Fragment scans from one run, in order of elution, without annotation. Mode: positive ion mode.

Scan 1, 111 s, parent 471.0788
82.913 20
164.985 60
205.988 41
206.995 147
218.994 38
221.010 43
230.995 41
233.010 33
234.988 30
242.994 30
249.006 129
308.018 41
309.027 999
334.954 42
334.990 42
365.663 24
423.338 22
471.080 127

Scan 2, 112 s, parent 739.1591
58.990 23
128.880 28
174.969 31
198.969 33
204.981 35
216.980 45
234.990 48
275.993 83
277.000 999
289.000 131
295.009 79
307.011 356
337.022 85
397.043 415
410.301 29
728.038 36

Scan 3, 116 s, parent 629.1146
82.926 25
118.086 90
213.980 26
231.989 289
271.747 24
295.120 24
334.963 59
335.001 33
344.820 22
346.021 380
365.028 999
423.314 36
423.365 34
463.137 22
485.503 25
497.070 814
513.091 22
629.112 347

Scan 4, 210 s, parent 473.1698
98.976 46
158.996 59
177.006 37
219.017 25
249.080 999
265.022 27
265.111 42
267.091 235
289.109 34
307.121 653
309.101 49
325.132 54
334.832 36
334.867 43
334.921 24
423.224 25
427.164 341
473.170 194

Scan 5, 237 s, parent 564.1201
191.143 85
234.990 57
281.084 130
299.095 110
314.948 53
323.093 174
334.824 64
334.860 74
335.094 128
353.106 53
383.115 78
389.106 53
407.114 128
423.230 45
425.126 999
443.136 547
505.081 337
523.091 283

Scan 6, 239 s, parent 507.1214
62.010 54
72.049 63
95.050 178
147.020 80
250.079 78
316.985 201
427.163 199
489.111 89
507.121 999

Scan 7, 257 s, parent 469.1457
82.959 25
136.856 30
219.018 146
221.047 42
237.028 81
241.172 31
263.059 57
323.080 999
334.853 49
334.887 54
341.091 509
389.304 30
396.110 43
469.144 721

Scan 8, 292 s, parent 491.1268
57.087 57
175.148 101
276.739 70
304.292 66
411.169 131
491.125 999

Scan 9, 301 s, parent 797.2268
65.957 60
124.985 60
232.070 297
258.212 68
351.106 109
365.121 128
429.152 228
439.102 87
566.736 67
591.205 228
635.173 418
797.225 999

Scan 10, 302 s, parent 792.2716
153.090 34
177.055 118
179.070 88
181.086 79
191.071 31
192.079 34
209.081 999
334.892 46
334.928 62
334.970 30
367.082 81
383.074 58
385.090 31
387.105 34
415.103 344
417.119 263
450.374 30
505.341 30

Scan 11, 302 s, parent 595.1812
137.060 70
147.044 104
149.060 135
161.060 75
167.070 76
177.055 223
179.070 176
181.087 204
192.078 47
209.081 999
221.043 46
355.079 70
367.081 112
385.092 79
387.109 129
415.104 104
417.121 71
564.106 47

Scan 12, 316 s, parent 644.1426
53.021 34
84.891 45
250.728 44
271.161 40
303.050 555
304.053 999
305.055 557
306.058 490
318.007 47
334.948 57
334.982 54
373.162 45
464.011 61
552.055 62
644.143 163

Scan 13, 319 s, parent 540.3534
82.035 34
96.964 33
102.962 37
123.044 93
139.051 35
160.128 38
163.076 41
306.243 999
324.251 41
378.301 375
395.280 49
421.705 39
468.297 288
540.354 515

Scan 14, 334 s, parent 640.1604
95.887 11
246.859 12
274.043 12
301.071 763
302.045 36
302.074 999
303.049 58
334.964 26
334.999 27
461.365 13
477.105 15
478.107 64
626.511 13
640.159 423

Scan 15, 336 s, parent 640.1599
171.137 10
273.040 10
301.071 780
302.074 999
303.050 33
464.116 10
477.103 23
478.106 95
640.159 480

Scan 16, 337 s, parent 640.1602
249.728 12
249.791 12
301.071 777
302.074 999
303.049 56
334.935 24
334.973 38
359.323 12
429.173 12
478.107 68
524.565 12
603.515 13
640.160 463

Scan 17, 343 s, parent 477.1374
56.901 44
89.895 50
229.083 74
271.042 85
273.039 769
301.034 227
311.110 322
334.949 126
334.990 155
355.100 444
433.148 523
449.068 123
477.136 999

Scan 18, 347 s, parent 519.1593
82.913 31
91.058 29
104.858 23
158.997 92
167.056 52
177.006 46
188.971 27
219.017 41
256.964 60
273.155 27
274.975 89
298.975 109
299.061 167
316.985 999
332.979 69
334.996 319
339.999 40
519.156 182

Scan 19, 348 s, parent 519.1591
82.904 34
158.997 144
167.056 75
177.008 44
219.020 40
233.739 40
256.963 54
274.975 107
298.974 99
299.062 152
316.985 999
334.912 129
334.997 495
340.002 53
519.156 222

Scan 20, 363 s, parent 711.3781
73.029 23
87.044 30
89.060 70
102.068 21
133.086 37
177.112 22
257.083 24
267.068 999
268.070 26
271.063 39
285.078 361
308.095 46
347.130 229
365.141 274
366.145 25
382.154 27
383.152 747
384.156 38

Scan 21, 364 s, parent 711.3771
89.060 34
133.086 18
245.047 17
257.083 26
267.068 999
268.072 24
271.063 36
285.078 331
308.095 54
313.074 13
314.081 13
347.130 227
348.134 20
365.141 282
366.144 15
382.154 19
383.152 786
384.155 42

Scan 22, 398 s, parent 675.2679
73.029 55
82.908 77
87.045 52
89.060 111
93.963 48
133.086 75
138.824 49
177.112 61
231.978 48
334.972 104
335.015 146
425.867 49
463.460 48
643.238 78
644.251 113
657.258 132
670.428 63
675.267 999

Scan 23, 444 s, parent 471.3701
55.055 27
69.071 48
83.086 49
97.102 46
111.117 35
153.003 144
155.019 84
171.014 999
173.010 44
194.030 44
194.941 30
221.102 108
239.113 632
262.129 49
405.286 36
424.950 92
453.359 27
471.370 422

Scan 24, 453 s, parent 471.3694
55.055 23
57.070 29
69.071 44
83.086 65
97.102 48
111.117 20
153.003 127
155.019 80
169.035 18
171.014 999
173.009 49
194.030 46
221.102 105
239.113 686
262.129 43
405.286 41
453.363 44
471.370 441

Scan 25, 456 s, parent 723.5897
69.045 192
81.070 8
89.060 9
111.117 8
153.003 10
155.019 12
171.014 110
173.011 17
173.135 8
257.225 14
259.242 28
393.293 44
399.277 9
407.301 38
457.326 14
598.898 9
705.572 56
723.586 999

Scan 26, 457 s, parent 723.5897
69.045 195
95.086 7
111.118 9
133.101 7
155.019 14
171.014 104
173.009 9
257.227 7
258.230 8
259.241 22
371.455 7
381.789 8
393.293 32
403.279 7
407.302 29
457.328 13
705.576 58
723.586 999

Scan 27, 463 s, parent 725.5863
69.045 301
81.071 8
155.020 7
157.015 6
171.014 34
173.010 32
259.242 9
319.311 12
393.296 7
395.306 6
407.302 18
457.327 9
459.325 13
657.545 5
707.587 40
725.587 999

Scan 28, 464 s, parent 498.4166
57.071 14
137.008 25
153.003 161
155.019 178
171.014 999
172.115 15
178.035 15
194.030 50
221.102 50
223.118 131
239.113 340
246.134 14
262.129 16
330.077 27
391.306 192
407.302 24
457.384 18
475.400 290

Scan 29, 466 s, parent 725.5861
69.045 294
81.070 6
95.086 6
171.014 32
173.010 34
229.001 5
259.241 6
260.244 5
319.311 12
393.293 7
395.305 9
407.301 20
457.327 8
459.324 15
689.586 5
707.582 36
725.586 999

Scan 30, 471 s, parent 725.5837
69.045 297
81.070 8
155.019 5
157.015 6
171.014 26
173.010 31
229.001 6
319.311 7
374.303 260
393.292 8
395.303 8
407.302 19
409.299 5
457.326 7
459.325 16
707.583 35
725.586 999

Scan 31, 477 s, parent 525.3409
69.045 8
169.097 5
261.107 39
271.128 6
347.180 391
349.196 9
363.174 13
379.207 46
407.201 320
433.253 103
449.250 5
465.280 45
493.274 268
497.306 7
507.416 22
525.341 999

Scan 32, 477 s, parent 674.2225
69.045 21
511.196 16
539.193 383
543.223 15
569.206 130
571.219 999
587.216 29
615.208 271
630.229 10
633.370 57
674.222 70

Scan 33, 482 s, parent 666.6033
69.045 18
73.065 110
137.009 22
145.122 22
153.003 160
155.019 212
171.014 999
178.035 20
194.030 51
319.300 27
336.325 21
389.289 27
391.306 406
407.301 60
414.321 26
625.577 19
643.587 199
648.611 42

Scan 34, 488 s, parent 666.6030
69.045 12
73.065 91
137.009 22
145.122 19
153.003 156
155.019 191
171.014 999
178.035 18
194.030 49
283.263 11
309.280 10
389.290 27
391.306 395
407.301 56
414.321 29
625.576 17
643.587 206

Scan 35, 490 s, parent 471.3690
55.055 24
57.071 30
69.071 38
83.086 59
97.102 46
111.117 27
153.003 151
155.019 89
169.035 21
171.014 999
173.009 58
194.030 50
221.102 101
239.113 689
262.129 39
405.286 39
453.360 39
471.370 408

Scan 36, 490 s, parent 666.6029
69.046 12
73.065 92
137.009 21
145.122 19
153.003 153
155.019 179
171.014 999
178.035 16
194.030 60
283.263 12
389.290 25
391.306 376
407.301 59
414.322 24
625.425 11
625.575 17
643.587 184
666.611 17

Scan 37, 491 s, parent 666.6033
69.045 17
73.065 97
137.009 22
145.122 21
153.003 150
155.019 185
171.014 999
178.035 13
194.030 53
283.264 12
389.290 30
391.306 371
407.301 54
414.322 25
625.424 11
625.575 18
643.587 186
666.608 16

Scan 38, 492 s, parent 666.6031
69.045 14
73.065 99
137.008 22
145.122 18
153.003 145
155.019 197
171.014 999
178.035 17
194.030 56
389.290 26
391.306 419
407.301 63
414.322 27
625.424 12
625.574 18
643.587 218
666.604 18

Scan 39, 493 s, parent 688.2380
69.046 150
159.136 10
173.133 15
216.003 11
230.998 17
241.196 14
249.006 12
367.197 31
368.197 19
371.266 10
435.234 13
436.236 24
527.160 28
536.387 13
604.416 12
614.206 15
629.225 999
670.507 17

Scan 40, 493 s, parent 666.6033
69.045 11
73.065 95
137.008 24
145.122 17
153.003 157
155.019 190
171.014 999
178.035 16
194.030 58
389.289 27
391.306 432
407.301 63
414.322 27
625.424 10
625.576 17
643.587 219

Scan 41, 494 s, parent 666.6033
69.045 13
73.065 89
137.008 23
145.122 21
153.003 145
155.019 185
171.014 999
178.035 16
194.030 50
283.263 10
389.290 29
391.306 390
407.301 58
414.322 26
625.427 10
625.576 16
643.588 181

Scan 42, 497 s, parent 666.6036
73.065 79
137.009 23
145.122 18
153.003 147
155.019 196
171.014 999
178.035 17
194.030 43
283.264 10
389.289 29
391.306 383
407.301 57
414.321 24
625.426 12
625.575 16
643.588 190

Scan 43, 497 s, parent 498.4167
57.071 15
137.009 27
153.003 170
155.019 184
171.014 999
172.115 16
178.035 18
194.030 45
221.102 75
223.118 148
239.113 376
246.134 14
262.129 23
391.306 192
407.300 31
457.328 14
457.392 21
475.400 325

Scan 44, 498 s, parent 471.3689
55.055 24
57.071 26
69.071 42
83.086 56
97.102 49
111.117 24
153.003 160
155.019 89
169.035 21
171.014 999
173.009 52
194.030 54
221.102 99
239.113 710
262.129 39
405.286 40
453.359 45
471.370 454

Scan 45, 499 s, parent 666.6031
69.045 13
73.065 91
137.008 23
145.122 16
153.003 148
155.019 195
171.014 999
178.035 20
194.030 49
283.263 14
389.290 30
391.306 406
407.301 59
414.321 26
625.574 15
643.588 197
666.611 14

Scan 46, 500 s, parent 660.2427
69.045 14
173.009 12
308.295 51
353.352 45
442.200 16
497.220 26
525.214 258
529.255 14
555.228 133
557.240 999
573.235 35
601.230 235
616.255 18
660.243 119

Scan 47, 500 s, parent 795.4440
69.045 101
171.014 7
211.028 9
225.043 22
227.023 18
351.089 6
393.294 11
461.330 37
664.339 7
670.390 6
746.193 11
795.443 999

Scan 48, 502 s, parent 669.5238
69.045 206
171.014 44
172.014 30
173.010 74
229.002 56
283.263 104
284.267 81
311.295 105
312.298 97
339.228 326
415.227 43
507.417 477
583.415 63
601.488 39
646.592 34
651.512 47
653.492 75
669.523 999

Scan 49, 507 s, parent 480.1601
116.053 183
140.143 58
167.994 33
172.116 434
234.037 21
285.028 21
382.063 37
439.133 999

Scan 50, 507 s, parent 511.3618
511.299 824
511.361 999
511.590 108

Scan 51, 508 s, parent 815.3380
57.071 27
59.991 17
69.045 17
116.053 133
140.143 47
172.116 332
234.036 15
285.027 13
382.063 25
439.133 999

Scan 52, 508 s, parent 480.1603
116.053 197
140.143 61
167.993 25
172.115 453
234.037 18
285.028 25
382.063 31
393.231 15
439.133 999

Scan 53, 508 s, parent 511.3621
104.074 5
203.229 5
385.237 6
442.251 6
489.732 6
511.362 999

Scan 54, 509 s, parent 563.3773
59.050 31
131.107 38
177.088 974
193.120 146
207.099 999
223.130 495
251.124 22
253.141 778
269.170 23
283.151 246
299.183 46
301.160 21
329.158 28
329.193 261
369.223 65
481.223 168
499.234 52
522.195 28

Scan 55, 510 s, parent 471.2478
166.946 77
171.013 247
194.941 999
205.970 87
209.928 109
211.943 90
212.951 782
217.957 785
219.985 164
227.939 298
234.001 178
235.967 239
239.114 164
248.015 161
262.033 90
415.197 125
433.209 107
448.276 203

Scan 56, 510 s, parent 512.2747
176.930 34
184.957 16
194.941 327
205.969 14
212.951 225
217.957 999
219.985 35
227.938 25
234.001 37
235.967 284
237.995 15
248.016 33
258.983 80
262.032 24
415.196 31
433.208 26
448.151 17
448.227 21

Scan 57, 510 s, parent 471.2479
171.014 128
194.941 999
205.970 91
209.928 123
212.951 747
217.957 715
219.985 165
223.979 95
227.939 215
234.000 214
235.967 193
237.995 85
239.113 93
248.017 136
262.032 78
415.197 115
433.207 74
448.276 206

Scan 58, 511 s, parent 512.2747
176.930 33
184.956 16
194.941 459
205.969 14
209.927 16
212.951 317
217.957 999
219.985 29
223.980 18
227.939 36
234.001 41
235.967 258
237.996 16
248.016 35
258.983 78
262.032 22
415.196 42
433.207 27

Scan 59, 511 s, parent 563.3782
59.050 36
61.005 17
87.964 19
131.107 74
143.927 18
177.088 944
193.119 109
207.099 999
223.130 463
251.123 23
253.141 774
283.151 234
299.182 55
301.160 22
329.193 250
369.224 47

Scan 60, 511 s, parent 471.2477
171.014 144
183.912 83
194.941 999
209.928 135
211.944 100
212.951 810
217.957 816
219.985 205
223.980 81
227.939 260
234.000 199
235.967 279
239.113 91
248.016 172
262.031 84
415.197 137
433.208 102
448.276 217

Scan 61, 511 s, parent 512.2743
176.930 32
194.941 498
205.970 13
209.928 15
212.951 321
217.957 999
219.985 34
223.979 15
227.939 38
234.001 37
235.967 269
237.995 17
248.016 35
252.011 15
258.983 76
262.032 19
415.196 42
433.206 26

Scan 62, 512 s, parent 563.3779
131.107 33
156.972 20
177.088 999
193.119 92
207.099 948
215.027 23
223.130 476
224.772 24
253.141 710
283.151 210
299.183 59
301.161 27
329.193 206
335.060 28
335.096 85
335.154 28
369.226 60
438.704 24

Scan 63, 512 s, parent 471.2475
171.014 107
184.956 72
194.941 999
205.969 90
209.928 105
212.951 764
217.957 717
219.985 178
223.979 88
227.938 262
233.999 186
235.968 259
239.112 81
248.016 166
262.032 95
415.196 79
433.207 77
448.276 156

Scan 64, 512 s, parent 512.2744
176.930 33
184.957 15
194.941 459
205.969 13
209.927 17
212.951 329
217.957 999
219.986 30
223.980 11
227.938 38
234.001 35
235.967 276
237.995 17
248.017 25
258.984 72
262.032 20
415.196 39
433.206 17

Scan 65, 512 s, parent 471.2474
171.014 161
176.930 80
194.941 999
205.970 83
209.927 100
212.951 730
217.957 772
219.985 151
227.938 191
234.001 237
235.967 175
237.995 102
239.113 72
248.016 136
252.011 79
415.197 129
433.205 108
448.281 178

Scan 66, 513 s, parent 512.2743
166.946 12
176.930 39
184.956 12
194.941 491
209.928 17
211.944 15
212.951 360
217.957 999
219.985 33
223.980 15
227.938 33
234.001 30
235.967 260
248.016 24
258.983 75
262.031 20
415.197 40
433.208 29

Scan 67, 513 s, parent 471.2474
171.014 148
194.941 999
209.928 119
212.951 728
217.957 657
219.984 179
223.981 80
227.938 270
234.001 223
235.968 192
237.997 112
239.113 93
248.016 146
252.011 102
262.032 77
415.194 138
433.208 136
448.274 216

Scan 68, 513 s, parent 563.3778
84.043 20
117.036 21
177.088 999
193.120 110
207.099 968
223.130 475
253.141 714
253.167 48
283.152 252
299.183 32
301.160 24
315.912 23
329.193 239
369.224 50
538.516 24

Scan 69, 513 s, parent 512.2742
176.930 37
194.941 459
209.928 14
212.951 335
217.957 999
219.985 39
223.980 13
227.939 36
234.001 32
235.967 277
237.995 17
248.017 30
252.011 16
258.983 62
262.032 17
335.096 16
415.197 39
433.208 26

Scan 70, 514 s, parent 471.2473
171.014 169
194.941 999
205.970 105
209.927 81
211.944 93
212.951 701
214.931 82
217.957 761
219.985 161
223.980 78
227.938 238
234.001 186
235.968 170
237.995 87
239.113 77
248.016 155
415.196 158
448.275 158

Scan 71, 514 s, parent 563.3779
131.107 44
153.021 22
177.088 999
187.130 22
193.120 134
207.099 987
223.130 568
244.893 22
253.141 761
283.151 196
299.182 33
329.195 175
369.225 73

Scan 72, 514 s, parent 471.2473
171.014 168
183.911 87
194.941 999
196.921 85
205.969 183
209.927 150
211.944 86
212.951 899
217.957 752
219.985 209
227.938 346
234.000 195
235.968 164
237.994 141
239.114 142
248.016 170
415.197 172
448.277 215

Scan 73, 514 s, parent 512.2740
166.946 18
176.929 37
194.941 488
211.944 14
212.951 345
217.957 999
219.984 33
223.980 18
227.938 35
234.000 41
235.967 244
237.995 15
248.016 29
258.983 54
276.047 12
335.100 19
415.197 28
433.207 28

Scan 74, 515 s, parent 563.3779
59.050 30
131.107 45
148.144 29
177.088 975
193.120 139
207.099 999
223.130 502
253.141 821
283.152 246
299.183 74
329.193 229
339.216 32
358.019 35
369.224 65
445.792 37
532.835 33

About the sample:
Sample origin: Althaea officinalis
Acquired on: Orbitrap Fusion
Material: leaf
Setting: botanical garden, adult live plants
Project: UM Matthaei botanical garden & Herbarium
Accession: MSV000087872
